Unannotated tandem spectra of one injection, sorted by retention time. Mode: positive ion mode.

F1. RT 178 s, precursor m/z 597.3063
59.0629 / 11
281.2473 / 4
299.2569 / 6
317.2685 / 4
455.1347 / 6
544.4756 / 5
562.4889 / 18
579.4951 / 7
580.4975 / 4
597.3049 / 100

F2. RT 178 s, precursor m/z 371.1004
149.0216 / 77
177.0413 / 100
195.0538 / 44
205.0865 / 50
237.0697 / 93
279.0898 / 88
285.0166 / 50
303.0246 / 86
355.0714 / 73
371.0997 / 39

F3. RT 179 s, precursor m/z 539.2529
184.0724 / 37
294.3108 / 6
379.2823 / 14
413.2648 / 52
449.3363 / 7
466.3284 / 20
510.3897 / 100
520.3724 / 7
521.4063 / 7
539.2518 / 8

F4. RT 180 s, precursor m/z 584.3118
223.0637 / 20
285.0090 / 18
299.0602 / 26
355.0697 / 64
371.0996 / 100
373.0801 / 21
554.1744 / 22
554.2603 / 29
582.2045 / 55
584.3107 / 10

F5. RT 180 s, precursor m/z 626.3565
263.2358 / 40
281.2460 / 61
299.2570 / 100
317.2677 / 74
371.1023 / 65
554.2614 / 34
579.4941 / 52
582.2053 / 57
584.2054 / 39
610.4286 / 32

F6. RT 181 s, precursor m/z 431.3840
149.0226 / 100
167.0320 / 15
191.0684 / 5
209.0795 / 7
236.1634 / 5
250.1750 / 11
279.1586 / 9
391.2824 / 35
408.3070 / 7
431.3841 / 14

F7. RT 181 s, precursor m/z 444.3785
59.0620 / 100
149.0225 / 100
167.0327 / 16
209.0784 / 15
250.1742 / 13
279.1580 / 23
391.2811 / 88
431.3810 / 26
436.3421 / 49
444.3773 / 25

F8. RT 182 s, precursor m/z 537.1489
119.0855 / 18
133.0645 / 15
263.1262 / 17
391.2844 / 17
397.1964 / 12
411.1740 / 5
436.3401 / 9
444.3818 / 10
478.3874 / 9
531.2720 / 100

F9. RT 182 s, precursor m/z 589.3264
59.0626 / 29
119.0852 / 5
263.1264 / 13
307.1154 / 4
397.1996 / 10
411.1765 / 5
531.2729 / 100
553.2546 / 55
576.3288 / 23
589.3262 / 25

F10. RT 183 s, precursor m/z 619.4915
263.1297 / 4
337.2348 / 3
339.2487 / 8
397.1983 / 4
531.2718 / 43
553.2526 / 35
576.3324 / 12
589.3240 / 17
589.4422 / 2
619.4885 / 100

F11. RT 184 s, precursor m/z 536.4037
104.1072 / 6
284.1595 / 4
284.1985 / 6
284.2920 / 100
284.3253 / 13
413.2638 / 22
473.3522 / 9
473.3704 / 9
473.4295 / 18
536.4025 / 73

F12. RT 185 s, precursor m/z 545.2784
183.0395 / 13
229.0013 / 21
284.2946 / 60
413.2672 / 9
435.1677 / 37
473.3560 / 20
473.4287 / 17
536.4047 / 100
536.4450 / 9
545.2830 / 22

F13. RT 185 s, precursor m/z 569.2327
183.0403 / 16
229.0016 / 31
284.2941 / 49
435.1692 / 81
473.3584 / 14
536.4064 / 100
545.2797 / 32
545.4150 / 39
545.4514 / 12
569.2285 / 42

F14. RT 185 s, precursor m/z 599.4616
229.0022 / 5
284.2948 / 10
435.1705 / 16
473.4316 / 4
534.4621 / 4
536.4080 / 19
545.2818 / 5
545.4164 / 7
569.2321 / 15
599.4639 / 100

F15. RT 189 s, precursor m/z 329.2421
152.0656 / 10
185.1034 / 6
285.2381 / 13
294.3036 / 11
302.3036 / 11
327.0739 / 3
327.2865 / 51
329.2418 / 100

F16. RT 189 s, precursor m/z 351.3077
253.2496 / 9
271.2578 / 2
302.3040 / 7
327.0751 / 2
327.2865 / 47
328.0776 / 5
329.2383 / 30
329.3175 / 2
345.2981 / 8
351.3079 / 100

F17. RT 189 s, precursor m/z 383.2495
253.2516 / 15
271.2640 / 4
327.2887 / 100
329.2396 / 6
341.2357 / 11
345.2983 / 47
351.3074 / 26
359.2459 / 6
362.3269 / 5
383.2533 / 12

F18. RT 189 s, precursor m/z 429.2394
253.2513 / 19
327.2876 / 100
329.2404 / 6
341.2352 / 27
345.2978 / 51
351.3054 / 35
359.2464 / 22
362.3264 / 5
383.2509 / 12
383.3309 / 11

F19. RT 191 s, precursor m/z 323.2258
56.9682 / 14
149.0226 / 100
177.0386 / 16
177.0471 / 11
195.0125 / 15
195.0551 / 37
219.0548 / 40
219.0906 / 22
237.0595 / 17
279.0978 / 75

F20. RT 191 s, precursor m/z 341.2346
149.0235 / 27
177.0424 / 7
191.0867 / 7
195.0184 / 18
195.0526 / 8
219.0564 / 36
219.0862 / 8
237.0622 / 10
279.0906 / 35
341.2332 / 100

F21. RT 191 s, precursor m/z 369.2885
149.0226 / 11
195.0232 / 7
195.0549 / 9
219.0588 / 23
237.0611 / 7
279.0903 / 43
279.2282 / 6
341.2324 / 32
359.2477 / 26
369.2857 / 100

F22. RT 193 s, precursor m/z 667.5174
339.2485 / 9
341.2357 / 7
413.2662 / 12
553.2575 / 11
602.3507 / 30
607.4980 / 8
619.3303 / 13
619.4891 / 100
638.4243 / 11
667.5154 / 19

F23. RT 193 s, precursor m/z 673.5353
329.2411 / 27
339.2475 / 11
413.2644 / 12
602.3605 / 33
607.4954 / 11
619.3338 / 15
619.4886 / 100
638.4245 / 13
667.5154 / 42
673.5315 / 17

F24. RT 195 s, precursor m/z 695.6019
350.3056 / 3
351.3076 / 100
580.5364 / 3
618.1850 / 4
618.3289 / 84
618.4767 / 15
635.4559 / 3
695.5986 / 27

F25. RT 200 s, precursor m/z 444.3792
59.0621 / 100
163.1467 / 3
226.1792 / 3
228.1949 / 10
245.1741 / 4
327.2879 / 9
342.2381 / 6
431.2418 / 3
431.3825 / 65
444.3781 / 57

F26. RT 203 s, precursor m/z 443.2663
149.0228 / 100
167.0318 / 21
236.1607 / 18
250.1776 / 30
279.1591 / 17
341.2340 / 15
359.2449 / 11
362.3000 / 10
391.2832 / 65
408.3086 / 16

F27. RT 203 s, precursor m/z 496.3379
149.0220 / 22
184.0729 / 38
250.1771 / 26
341.2351 / 44
359.2474 / 28
383.2784 / 21
391.2833 / 100
443.2632 / 24
443.3416 / 34
496.3380 / 80

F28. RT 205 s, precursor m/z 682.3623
353.1850 / 3
581.2748 / 10
637.3264 / 100
654.3294 / 11
659.2953 / 65
677.2931 / 3
682.3635 / 89

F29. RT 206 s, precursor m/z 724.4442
88.1123 / 5
353.1855 / 3
581.2768 / 7
637.3304 / 63
654.3342 / 4
659.2989 / 27
682.3608 / 77
682.4438 / 3
724.4369 / 100

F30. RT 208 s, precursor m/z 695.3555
59.0618 / 9
184.0722 / 15
284.2946 / 4
301.1414 / 2
413.2643 / 58
534.3873 / 8
552.3998 / 100
695.3599 / 63

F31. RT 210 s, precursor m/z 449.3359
59.0620 / 32
149.0224 / 100
167.0334 / 10
191.0690 / 4
209.0792 / 4
279.1582 / 7
391.2838 / 21
449.3342 / 5

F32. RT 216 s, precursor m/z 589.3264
59.0616 / 45
146.0623 / 15
238.0639 / 7
261.1111 / 10
261.1298 / 6
279.0942 / 14
314.2436 / 9
324.2330 / 69
324.3247 / 100
589.3237 / 63

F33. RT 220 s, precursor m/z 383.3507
109.1005 / 8
149.0587 / 10
275.2711 / 10
293.1928 / 5
293.2835 / 9
310.2265 / 5
310.3094 / 100
332.2896 / 94
332.3290 / 4
365.3264 / 4

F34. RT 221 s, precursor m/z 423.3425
149.0228 / 3
275.2743 / 4
293.2808 / 5
310.3087 / 33
332.2902 / 26
365.3308 / 5
382.0965 / 3
383.3297 / 100
423.3417 / 80

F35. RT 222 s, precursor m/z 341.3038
57.0435 / 21
57.0730 / 100
129.1478 / 46
152.0628 / 67

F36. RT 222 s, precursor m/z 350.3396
88.1081 / 7
152.0635 / 22
154.1212 / 8
247.0499 / 6
341.0942 / 36
341.2216 / 5
341.2699 / 12
341.3044 / 87
341.3520 / 17
350.3392 / 100

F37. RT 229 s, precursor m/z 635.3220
279.2307 / 39
523.1959 / 11
523.4565 / 5
531.2747 / 13
541.4612 / 18
559.4705 / 100
576.3236 / 13
576.4955 / 80
579.2626 / 12
635.3254 / 53

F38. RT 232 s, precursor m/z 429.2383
149.1331 / 3
163.1490 / 3
209.1888 / 2
212.1994 / 3
252.2293 / 2
254.2452 / 3
301.2882 / 19
319.2980 / 57
336.3245 / 100
429.2384 / 16

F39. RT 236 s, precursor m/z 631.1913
355.0683 / 16
356.0690 / 32
357.0662 / 42
358.0673 / 40
371.0997 / 18
372.0998 / 47
373.0980 / 53
374.0980 / 59
448.1167 / 22
631.1912 / 100

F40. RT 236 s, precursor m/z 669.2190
59.0619 / 58
356.0675 / 22
357.0672 / 28
358.0667 / 27
372.1000 / 30
373.0978 / 36
374.0968 / 42
448.1168 / 15
631.1915 / 78
669.2197 / 100

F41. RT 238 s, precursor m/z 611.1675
223.0634 / 3
279.2303 / 27
447.3446 / 5
492.3967 / 4
538.4213 / 31
541.4595 / 5
545.4865 / 4
559.4708 / 39
576.4962 / 37
581.4529 / 100

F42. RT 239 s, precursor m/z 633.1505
184.0721 / 7
279.2297 / 14
358.0686 / 5
374.1007 / 5
538.4188 / 19
541.4612 / 5
559.4702 / 30
576.4962 / 22
581.4521 / 75
633.1478 / 100

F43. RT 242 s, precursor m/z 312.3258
121.0278 / 12
149.0220 / 70
167.0307 / 2
191.0831 / 3
209.0767 / 4
312.3239 / 100

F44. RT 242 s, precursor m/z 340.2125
123.1106 / 2
128.0494 / 27
149.0218 / 49
209.0695 / 2
209.0818 / 2
295.1660 / 5
312.3264 / 100
312.3684 / 5
340.2129 / 27

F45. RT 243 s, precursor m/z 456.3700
174.1461 / 8
297.2771 / 29
312.3248 / 32
340.2089 / 7
350.3399 / 35
351.3224 / 8
430.2419 / 8
430.3876 / 100
439.3417 / 12
456.3673 / 6

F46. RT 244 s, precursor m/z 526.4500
88.1116 / 11
297.2772 / 25
312.3237 / 29
333.3193 / 19
340.2132 / 10
350.3422 / 50
430.2414 / 14
430.3903 / 100
439.3414 / 19
439.3690 / 12

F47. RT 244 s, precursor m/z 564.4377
297.2759 / 25
309.0922 / 10
312.3268 / 20
350.3412 / 28
355.0688 / 9
430.3865 / 87
439.3330 / 21
456.3629 / 11
526.4384 / 15
564.4373 / 100

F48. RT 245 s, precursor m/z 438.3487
149.0227 / 34
150.0253 / 28
151.0276 / 17
168.0385 / 9
239.1480 / 14
279.0904 / 8
324.3250 / 100
393.2882 / 35
421.3471 / 11
438.3438 / 53

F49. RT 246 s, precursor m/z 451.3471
59.0620 / 61
60.0663 / 14
149.0235 / 31
150.0265 / 26
151.0273 / 17
239.1464 / 24
324.3247 / 92
393.2897 / 54
421.3554 / 15
438.3451 / 100

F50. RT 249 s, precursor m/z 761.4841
179.1055 / 4
184.0719 / 2
219.1736 / 91
326.3410 / 22
688.3942 / 3
744.4556 / 8
761.4831 / 100

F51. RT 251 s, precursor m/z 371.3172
59.0630 / 30
111.0451 / 18
129.0538 / 55
147.0647 / 73
259.1913 / 43
319.2966 / 25
326.3391 / 100
336.3255 / 83
336.3490 / 17
371.3151 / 66

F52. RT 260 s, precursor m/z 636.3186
563.2328 / 3
589.2817 / 11
590.4521 / 56
619.2935 / 100
636.3206 / 10

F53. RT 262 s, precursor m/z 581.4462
223.0628 / 88
225.0441 / 45
225.0606 / 19
299.0615 / 89
301.0585 / 30
326.3415 / 29
521.1188 / 31
523.1188 / 20
540.1392 / 23
581.4477 / 100

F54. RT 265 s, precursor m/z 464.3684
74.0978 / 19
121.0254 / 3
149.0224 / 100
149.0426 / 2
167.0339 / 10
171.1339 / 4
191.0658 / 14
209.0785 / 15
423.3158 / 2
464.3709 / 32

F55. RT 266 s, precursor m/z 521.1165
149.0239 / 77
167.0334 / 16
191.0717 / 43
209.0829 / 34
223.0621 / 24
225.0478 / 16
299.0640 / 44
419.3147 / 33
464.3197 / 35
464.3725 / 100

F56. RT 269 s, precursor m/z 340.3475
312.3247 / 49
323.3228 / 4
324.3250 / 100
340.3468 / 26

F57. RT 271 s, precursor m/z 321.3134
55.0557 / 51
57.0724 / 52
69.0682 / 100
83.0874 / 31
123.1141 / 19
139.1205 / 61

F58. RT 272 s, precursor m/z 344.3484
149.1325 / 2
303.3037 / 11
321.3144 / 16
338.3419 / 100
344.3496 / 32

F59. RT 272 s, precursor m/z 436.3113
149.0224 / 36
167.0334 / 5
303.3043 / 5
321.3127 / 11
338.3412 / 100
391.2829 / 22
394.2977 / 6
417.1577 / 13
418.1594 / 7
436.3080 / 14

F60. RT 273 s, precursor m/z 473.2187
149.0228 / 46
303.3002 / 12
321.3149 / 14
338.3412 / 100
391.2838 / 33
394.2993 / 24
417.1584 / 62
436.3096 / 32
436.3432 / 28
473.2246 / 29

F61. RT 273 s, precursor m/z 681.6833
184.0728 / 40
338.3419 / 6
344.3499 / 100
391.2828 / 2
417.1577 / 8
436.3106 / 2
436.3411 / 3
473.2253 / 3
673.5263 / 69
681.6823 / 27

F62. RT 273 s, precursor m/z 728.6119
149.0225 / 14
167.0326 / 5
184.0724 / 8
279.1591 / 4
338.3400 / 4
344.3498 / 100
391.2831 / 31
417.1558 / 5
673.5269 / 42
681.6827 / 23

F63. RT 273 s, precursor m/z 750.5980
149.0226 / 5
279.1578 / 2
344.3488 / 29
360.3243 / 2
391.2841 / 17
413.2657 / 100
673.5266 / 19
681.6813 / 11
750.6000 / 15

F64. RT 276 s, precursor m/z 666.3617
335.1753 / 2
453.1208 / 3
509.1829 / 12
565.2458 / 8
621.3090 / 94
638.3346 / 2
666.3665 / 100

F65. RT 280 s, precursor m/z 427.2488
323.3233 / 2
338.3432 / 3
340.3512 / 24
360.3214 / 100
383.3295 / 14
383.3979 / 14
427.2497 / 4

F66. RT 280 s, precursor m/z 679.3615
59.0626 / 11
621.3080 / 7
643.2902 / 95
679.3614 / 100

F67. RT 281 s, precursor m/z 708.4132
88.1133 / 19
360.3229 / 10
621.3101 / 1
643.2908 / 12
679.3609 / 25
697.6590 / 1
706.1418 / 1
708.4132 / 100

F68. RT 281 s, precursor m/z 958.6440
335.1755 / 2
509.1837 / 8
565.2468 / 11
621.3071 / 100
708.4137 / 8
756.5511 / 2
780.5516 / 7
798.5619 / 5
958.6414 / 75

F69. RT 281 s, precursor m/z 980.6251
335.1773 / 3
509.1842 / 13
565.2458 / 13
621.3086 / 100
643.2913 / 92
958.6421 / 26
980.6257 / 38

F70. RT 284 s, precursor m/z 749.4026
87.0555 / 7
129.1012 / 89
184.0720 / 7
338.2577 / 8
430.3203 / 5
476.3632 / 14
568.2582 / 7
568.4224 / 100
643.2895 / 17
749.3985 / 78

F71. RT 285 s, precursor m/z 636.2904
223.0502 / 6
279.1133 / 5
454.1232 / 6
455.1271 / 7
509.1808 / 8
510.1843 / 11
511.1874 / 23
565.2461 / 13
567.2496 / 13
623.3138 / 100

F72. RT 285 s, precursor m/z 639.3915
335.1757 / 11
336.1796 / 12
453.1208 / 12
454.1245 / 14
509.1819 / 30
510.1853 / 43
565.2451 / 14
566.2470 / 54
621.3073 / 13
622.3082 / 100

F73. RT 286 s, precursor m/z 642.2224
223.0509 / 21
279.1125 / 18
280.1166 / 13
453.1221 / 23
454.1249 / 39
509.1843 / 36
510.1873 / 100
566.2477 / 30
622.3119 / 70
625.3195 / 35

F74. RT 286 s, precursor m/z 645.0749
454.1268 / 12
509.1836 / 16
510.1873 / 44
512.1916 / 11
513.1939 / 14
566.2474 / 13
569.2550 / 14
622.3115 / 39
625.3201 / 100
642.3448 / 14

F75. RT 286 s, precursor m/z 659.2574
454.1252 / 3
509.1799 / 3
510.1883 / 9
566.2490 / 4
622.3099 / 10
625.3188 / 24
642.3487 / 4
644.2918 / 7
645.2947 / 100
659.2632 / 60

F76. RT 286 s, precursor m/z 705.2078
356.0692 / 15
357.0674 / 17
372.1010 / 17
373.0988 / 19
374.0981 / 16
448.1171 / 18
625.3201 / 18
645.2966 / 83
659.2634 / 100
705.2090 / 94

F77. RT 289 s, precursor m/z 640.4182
336.1794 / 2
454.1243 / 3
455.1270 / 4
510.1872 / 9
511.1903 / 19
566.2490 / 4
567.2527 / 17
622.3112 / 4
623.3132 / 100

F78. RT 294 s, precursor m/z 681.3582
223.0507 / 2
271.2047 / 2
279.1137 / 3
335.1762 / 4
453.1212 / 5
509.1842 / 22
565.2465 / 17
621.3093 / 100

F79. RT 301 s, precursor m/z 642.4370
223.0512 / 3
271.2048 / 2
279.1133 / 3
335.1762 / 4
453.1193 / 6
509.1833 / 25
565.2476 / 19
621.3087 / 100
625.4097 / 3
638.3335 / 11

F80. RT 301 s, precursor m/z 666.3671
453.1188 / 3
509.1826 / 13
565.2468 / 12
621.3091 / 94
625.4059 / 4
626.4117 / 2
638.3351 / 7
642.4349 / 3
643.2914 / 100
666.3666 / 55

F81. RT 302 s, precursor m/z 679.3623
59.0623 / 19
509.1843 / 14
565.2462 / 11
621.3081 / 100
626.4088 / 2
638.3332 / 5
642.4318 / 2
643.2900 / 75
666.3645 / 70
679.3624 / 100

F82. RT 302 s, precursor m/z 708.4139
88.1132 / 29
453.1271 / 3
509.1859 / 10
565.2404 / 9
621.3068 / 63
638.3376 / 4
643.2899 / 53
666.3640 / 49
679.3607 / 100
708.4126 / 98

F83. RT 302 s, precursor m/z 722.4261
102.1288 / 6
509.1830 / 6
565.2427 / 5
621.3090 / 38
638.3431 / 4
643.2884 / 30
666.3652 / 29
679.3589 / 77
708.4109 / 100
722.4244 / 21

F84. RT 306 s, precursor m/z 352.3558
149.0229 / 55
177.0039 / 20
195.0197 / 41
195.0510 / 42
219.0565 / 42
219.0904 / 19
237.0593 / 21
279.0902 / 26
279.1007 / 22
352.3564 / 100

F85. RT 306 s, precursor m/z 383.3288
149.0219 / 16
149.0466 / 8
177.0470 / 6
195.0171 / 18
195.0549 / 7
219.0577 / 33
219.0904 / 9
279.0950 / 21
352.3581 / 100
383.3298 / 39

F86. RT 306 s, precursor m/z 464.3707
74.1010 / 4
174.1473 / 13
219.0524 / 7
307.2959 / 5
325.3067 / 17
352.3569 / 31
383.3318 / 18
445.3659 / 9
458.4200 / 100
464.3761 / 7

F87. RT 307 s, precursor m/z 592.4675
174.1462 / 8
325.3042 / 18
352.3549 / 17
383.3271 / 14
445.3691 / 15
458.3104 / 8
458.4192 / 100
485.3575 / 58
492.4006 / 11
592.4715 / 62

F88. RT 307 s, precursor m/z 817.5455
184.0721 / 79
219.1727 / 32
458.4178 / 47
485.3584 / 32
592.4689 / 52
632.3297 / 20
687.5406 / 55
688.3942 / 37
717.5508 / 90
817.5425 / 100

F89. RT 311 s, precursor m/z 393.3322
149.0224 / 100
150.0255 / 3
151.0285 / 2
167.0329 / 11
191.0695 / 3
209.0797 / 3
279.1592 / 5
353.3592 / 3
391.2839 / 15

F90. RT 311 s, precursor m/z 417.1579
149.0223 / 39
167.0328 / 11
191.0673 / 7
209.0812 / 6
279.1592 / 6
301.1383 / 6
391.2834 / 27
393.2932 / 5
393.3368 / 11
413.2660 / 100

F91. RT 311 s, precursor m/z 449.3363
59.0621 / 100
149.0224 / 56
167.0342 / 10
209.0801 / 5
279.1571 / 12
301.1401 / 6
391.2819 / 40
413.2646 / 56
436.3394 / 24
449.3325 / 12

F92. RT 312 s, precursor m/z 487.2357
149.0226 / 31
167.0320 / 14
209.0802 / 12
279.1567 / 25
391.2823 / 51
413.2658 / 100
417.1576 / 38
436.3441 / 35
449.3402 / 38
478.3892 / 25

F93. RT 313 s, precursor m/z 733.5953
184.0727 / 70
675.5399 / 100
733.5931 / 19

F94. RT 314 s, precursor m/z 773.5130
184.0727 / 41
675.5387 / 70
733.5912 / 12
752.5184 / 100
773.5083 / 42

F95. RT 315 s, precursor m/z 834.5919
184.0723 / 15
492.4751 / 9
675.5439 / 3
752.5211 / 5
766.5702 / 4
773.5046 / 6
784.5813 / 100
802.5905 / 49
816.5815 / 9
834.5906 / 19

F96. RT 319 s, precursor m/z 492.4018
102.1275 / 19
174.1496 / 26
325.3011 / 13
325.3096 / 10
340.3577 / 43
340.3867 / 9
383.3273 / 55
458.4176 / 100
475.2922 / 14
492.4053 / 6

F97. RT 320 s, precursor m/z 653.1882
223.0629 / 21
225.0424 / 13
297.0833 / 46
299.0609 / 100
355.0686 / 71
373.0794 / 23
595.1368 / 24
608.4630 / 32
612.1626 / 63
640.1953 / 36

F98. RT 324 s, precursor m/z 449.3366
59.0622 / 100
149.0226 / 24
165.0906 / 6
307.1895 / 2
331.3306 / 2
366.3719 / 15
430.3707 / 5
447.3442 / 11
449.3335 / 11

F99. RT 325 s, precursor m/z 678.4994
184.0726 / 32
415.1790 / 5
621.3455 / 100
678.5059 / 63

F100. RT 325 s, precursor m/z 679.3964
59.0620 / 9
184.0720 / 69
185.0762 / 6
340.3555 / 6
415.1791 / 4
449.3401 / 2
621.3449 / 100
679.3898 / 70

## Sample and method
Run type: pooled QC
Data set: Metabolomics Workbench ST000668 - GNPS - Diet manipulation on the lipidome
